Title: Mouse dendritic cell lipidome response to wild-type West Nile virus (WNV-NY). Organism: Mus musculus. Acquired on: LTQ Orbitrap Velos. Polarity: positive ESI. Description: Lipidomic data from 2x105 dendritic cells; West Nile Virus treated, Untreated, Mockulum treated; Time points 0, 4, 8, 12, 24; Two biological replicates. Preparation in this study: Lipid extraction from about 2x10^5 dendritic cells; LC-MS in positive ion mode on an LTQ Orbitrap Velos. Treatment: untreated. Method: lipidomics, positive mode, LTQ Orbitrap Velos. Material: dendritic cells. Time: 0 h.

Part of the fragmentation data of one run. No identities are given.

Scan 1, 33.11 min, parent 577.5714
# intense [>30%]
296.254 559.469 560.549
# moderate [10-30%]
297.135 505.464 518.514 546.946
# faint [<10%]
238.161 309.297 313.251 341.338 404.833 421.506 445.335 447.453 477.537 487.458 515.510 517.369 521.336 541.563 542.487

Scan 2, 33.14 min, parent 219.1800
# intense [>30%]
107.072 121.092 135.077 149.031 163.151
# moderate [10-30%]
141.014 203.188
# faint [<10%]
175.183 191.143 201.137

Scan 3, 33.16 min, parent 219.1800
# intense [>30%]
107.109 121.059 135.054 149.061 163.144 177.071
# moderate [10-30%]
71.099 140.983 203.186
# faint [<10%]
146.855 201.180

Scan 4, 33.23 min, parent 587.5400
# intense [>30%]
569.498 570.543
# moderate [10-30%]
306.321 445.997 446.853 531.350
# faint [<10%]
292.249 307.338 310.353 311.289 370.257 407.107 471.469 473.439 489.417 528.344 530.318 534.566 544.684 551.547 557.224 559.365

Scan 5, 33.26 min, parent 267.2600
# intense [>30%]
249.246
# moderate [10-30%]
247.253
# faint [<10%]
83.051 95.077 97.005 111.085 125.118 150.143 165.215 166.166 211.242

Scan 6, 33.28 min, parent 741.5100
# intense [>30%]
522.411 523.368 741.516
# moderate [10-30%]
219.125 220.113 303.162 304.145 521.408 723.578
# faint [<10%]
221.152 305.212 600.723 685.546 724.605

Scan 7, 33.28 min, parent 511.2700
# intense [>30%]
161.064 455.137 455.206
# moderate [10-30%]
143.054 223.054 224.057 225.060 351.121 355.153 367.152 425.195
# faint [<10%]
230.169 279.117 280.123 281.124 299.134 369.131 399.070 399.143 454.130

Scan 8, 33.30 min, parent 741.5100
# intense [>30%]
522.391 523.385
# moderate [10-30%]
219.167 220.180 303.207 304.166 521.358 723.498
# faint [<10%]
203.168 221.236 305.189 325.377 460.212 524.501 600.664 685.599

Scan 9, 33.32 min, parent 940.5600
# intense [>30%]
443.252 481.671 529.543 566.268 581.401 610.135 636.338 658.849 659.509 686.382 704.045 754.668 848.784 850.040 852.384 872.613 877.631 881.008 882.801 896.375 905.545 922.747

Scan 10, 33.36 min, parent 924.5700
# intense [>30%]
643.235 907.526
# moderate [10-30%]
655.519 685.511 706.570 754.766 783.856 823.248 830.860 860.518 896.229 906.412
# faint [<10%]
481.364 531.543 699.432 745.180 795.582 824.203 853.295 864.768 885.205 891.266

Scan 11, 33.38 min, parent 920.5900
# intense [>30%]
638.356 639.405
# moderate [10-30%]
637.383 903.518
# faint [<10%]
581.375 582.427 583.393

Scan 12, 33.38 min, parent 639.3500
# intense [>30%]
394.094 395.095 526.188 527.191 583.254
# moderate [10-30%]
147.118 331.134 337.027 338.030 339.032 393.090 470.125 471.128 582.249
# faint [<10%]
148.122 165.032 239.049 354.195 377.095 433.159

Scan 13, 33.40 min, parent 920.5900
# intense [>30%]
638.345 639.358
# moderate [10-30%]
637.451 903.686
# faint [<10%]
582.300

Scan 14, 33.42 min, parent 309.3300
# intense [>30%]
274.246 291.247 292.239
# faint [<10%]
211.202 213.233 225.140

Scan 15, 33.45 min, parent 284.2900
# intense [>30%]
249.251 267.262
# moderate [10-30%]
95.086 96.090 97.102 98.105 110.106 111.118 112.121 114.092 115.096 129.112 136.121 150.137 151.141
# faint [<10%]
109.102 111.082 122.105 140.116 157.143 211.199 247.245

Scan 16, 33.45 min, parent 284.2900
# intense [>30%]
249.224 267.223
# moderate [10-30%]
266.230
# faint [<10%]
248.287

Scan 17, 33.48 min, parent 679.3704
# intense [>30%]
177.085 398.204 623.409 661.482
# moderate [10-30%]
178.156 184.022 309.384 437.359 461.438 505.426 538.667 539.745 541.623 567.412 591.819 619.539 621.456 622.534 643.561 647.287 662.411
# faint [<10%]
380.148

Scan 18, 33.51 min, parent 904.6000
# intense [>30%]
605.714 622.570 623.574 781.394 869.616 887.743
# moderate [10-30%]
496.351 577.723 603.553 604.683 621.646 630.558 633.723 694.699 711.947 785.454 842.398 848.513 895.670
# faint [<10%]
631.620 637.609 844.251

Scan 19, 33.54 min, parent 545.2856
# intense [>30%]
435.182 489.234
# moderate [10-30%]
527.453
# faint [<10%]
528.384

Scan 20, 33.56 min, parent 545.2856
# intense [>30%]
435.295 489.314
# moderate [10-30%]
527.484
# faint [<10%]
325.310 404.780 517.507 528.504

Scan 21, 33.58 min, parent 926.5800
# intense [>30%]
204.228 385.341 484.361 552.285 595.519 616.319 645.366 703.255 755.635 756.428 785.174 864.655 867.005 909.449
# moderate [10-30%]
407.284 476.292 620.554 643.218 665.459 694.664 701.298 918.330

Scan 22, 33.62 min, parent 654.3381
# intense [>30%]
283.266
# moderate [10-30%]
117.056 373.178
# faint [<10%]
311.299 581.248 637.316

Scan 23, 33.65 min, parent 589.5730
# intense [>30%]
308.743

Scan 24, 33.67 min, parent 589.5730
# intense [>30%]
449.331
# moderate [10-30%]
308.349 571.508
# faint [<10%]
282.308 291.347 572.539

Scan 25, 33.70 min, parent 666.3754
# intense [>30%]
311.297 509.190 621.316
# moderate [10-30%]
335.180 565.254
# faint [<10%]
133.087 271.208 279.117 433.159 453.127

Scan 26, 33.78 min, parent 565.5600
# intense [>30%]
282.270 283.292 284.275 509.202
# moderate [10-30%]
335.181
# faint [<10%]
453.268 510.121 547.488

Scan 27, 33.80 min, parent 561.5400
# intense [>30%]
280.249 282.262 451.268 544.615
# moderate [10-30%]
245.257 526.654 531.405 543.482
# faint [<10%]
320.363 390.459 431.359 457.502 489.508 505.350 517.528 525.439 527.425 534.430

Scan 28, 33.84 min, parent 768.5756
# intense [>30%]
375.175 431.238
# moderate [10-30%]
311.297
# faint [<10%]
117.056 184.075 319.113 487.302

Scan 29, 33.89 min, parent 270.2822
# intense [>30%]
158.149
# moderate [10-30%]
71.084 88.123 116.136 215.274 224.231 234.226 251.247 252.203 253.195
# faint [<10%]
130.143 136.899 172.221 186.176 191.205 195.171 214.240 226.153 235.295 240.253 242.141

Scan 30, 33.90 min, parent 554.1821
# intense [>30%]
537.463
# moderate [10-30%]
536.403
# faint [<10%]
482.502

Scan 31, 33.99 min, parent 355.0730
# intense [>30%]
266.979
# moderate [10-30%]
282.232 337.286
# faint [<10%]
283.187 284.992 339.170

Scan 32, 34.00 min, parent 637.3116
# intense [>30%]
525.186 581.250
# moderate [10-30%]
393.091 637.311
# faint [<10%]
337.027

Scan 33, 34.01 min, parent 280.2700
# intense [>30%]
245.229 263.240 280.267
# faint [<10%]
95.087 97.102 109.102 114.093 121.103 123.118 128.108 135.118 137.134 142.124 147.119 149.134 151.150 156.140 163.150 165.166 175.150 179.182 184.172

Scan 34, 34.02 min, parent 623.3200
# intense [>30%]
623.323
# moderate [10-30%]
433.158 434.162
# faint [<10%]
147.118 148.122 189.165 245.000 295.113 321.031 377.095 378.098 435.164

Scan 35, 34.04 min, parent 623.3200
# intense [>30%]
433.177 434.183 511.217 566.360 567.306
# moderate [10-30%]
336.146 377.117 378.153 417.185 435.179 510.247
# faint [<10%]
271.173 272.228 279.119 280.106 335.254 337.176 352.295 361.173 454.168 455.189 509.272

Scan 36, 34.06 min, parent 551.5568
# intense [>30%]
270.248 282.267
# moderate [10-30%]
533.530
# faint [<10%]
495.295

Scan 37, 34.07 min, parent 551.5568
# intense [>30%]
270.268 282.267
# faint [<10%]
265.214 495.309 533.481

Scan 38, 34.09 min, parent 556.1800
# intense [>30%]
500.393 538.422 539.461
# moderate [10-30%]
511.379 547.960
# faint [<10%]
272.207 273.789 297.346 311.342 421.862 423.962 493.598 498.579 499.339 501.240 512.452 522.565 524.443

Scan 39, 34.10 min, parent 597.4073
# intense [>30%]
170.156 198.187 219.177 339.304 367.336

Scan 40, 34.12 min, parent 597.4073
# intense [>30%]
219.153 339.295 367.352
# moderate [10-30%]
580.419
# faint [<10%]
524.284 579.794

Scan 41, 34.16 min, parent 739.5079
# intense [>30%]
219.176 521.339 739.508
# moderate [10-30%]
170.058 303.169

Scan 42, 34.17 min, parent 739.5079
# intense [>30%]
219.128 521.360
# moderate [10-30%]
303.156 721.551
# faint [<10%]
203.131 388.184 683.549

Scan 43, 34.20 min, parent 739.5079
# intense [>30%]
219.147 521.403
# moderate [10-30%]
303.176 721.536
# faint [<10%]
203.106 388.271 549.351 683.452

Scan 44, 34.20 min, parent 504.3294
# intense [>30%]
375.176 431.238
# moderate [10-30%]
108.045 149.046 319.111
# faint [<10%]
111.029 167.056 167.991 206.230 216.067 240.122 245.259 247.744 300.064 304.297 323.840 340.986 345.901 487.306

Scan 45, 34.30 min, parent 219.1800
# intense [>30%]
120.971 135.093 141.063 149.151 163.097 201.166
# moderate [10-30%]
85.118 123.066 177.213 200.073 203.211 204.176
# faint [<10%]
69.072 95.105 109.100 133.078 174.125

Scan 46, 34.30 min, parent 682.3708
# intense [>30%]
581.248 637.308
# moderate [10-30%]
525.184
# faint [<10%]
133.087 393.091 619.293

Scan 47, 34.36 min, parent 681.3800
# intense [>30%]
622.399 629.248 663.546 673.034
# moderate [10-30%]
195.217 362.397 400.264 442.443 463.357 493.423 507.879 523.487 545.289 563.191 575.912 596.493 621.415 623.550 625.348 636.449 645.727 650.860

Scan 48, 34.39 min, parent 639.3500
# intense [>30%]
583.254
# moderate [10-30%]
526.188 527.191 582.251
# faint [<10%]
393.090 394.094 395.096

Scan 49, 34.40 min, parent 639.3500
# intense [>30%]
583.296
# moderate [10-30%]
582.326 622.301

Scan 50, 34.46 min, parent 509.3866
# intense [>30%]
223.054 509.386
# moderate [10-30%]
453.128
# faint [<10%]
241.065 279.117 297.128 397.064

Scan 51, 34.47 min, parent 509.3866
# intense [>30%]
453.139
# moderate [10-30%]
223.058
# faint [<10%]
279.103 397.076 454.081

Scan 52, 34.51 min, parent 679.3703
# intense [>30%]
461.249 621.428 623.567 661.830 662.476
# moderate [10-30%]
177.223 326.235 327.218 364.303 382.335 385.218 398.104 409.250 431.921 473.363 543.600 605.706 619.595 635.494 647.315 649.989 667.475

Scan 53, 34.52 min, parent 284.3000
# intense [>30%]
248.260 249.254 266.285 267.268
# faint [<10%]
199.205 247.311

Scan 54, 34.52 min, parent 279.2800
# intense [>30%]
223.054
# moderate [10-30%]
109.102 160.797 216.966

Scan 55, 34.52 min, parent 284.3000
# intense [>30%]
248.202 249.234 266.201 267.218
# faint [<10%]
213.238 247.224

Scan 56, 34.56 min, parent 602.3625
# intense [>30%]
165.972 384.172
# faint [<10%]
219.198 241.104

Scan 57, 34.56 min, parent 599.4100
# intense [>30%]
219.176 220.180 221.183
# faint [<10%]
163.114

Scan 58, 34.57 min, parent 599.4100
# intense [>30%]
219.159 220.148 221.183
# moderate [10-30%]
581.725 582.423
# faint [<10%]
525.521 526.310 543.340

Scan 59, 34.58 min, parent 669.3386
# intense [>30%]
313.123 369.187 557.212 613.275 669.338
# moderate [10-30%]
181.028 283.112
# faint [<10%]
245.096

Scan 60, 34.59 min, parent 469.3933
# intense [>30%]
343.288 397.335
# moderate [10-30%]
279.271 307.266 325.277 379.324 413.059
# faint [<10%]
95.087 109.102 121.102 123.118 239.049 261.261 289.255 305.251 451.383 469.392
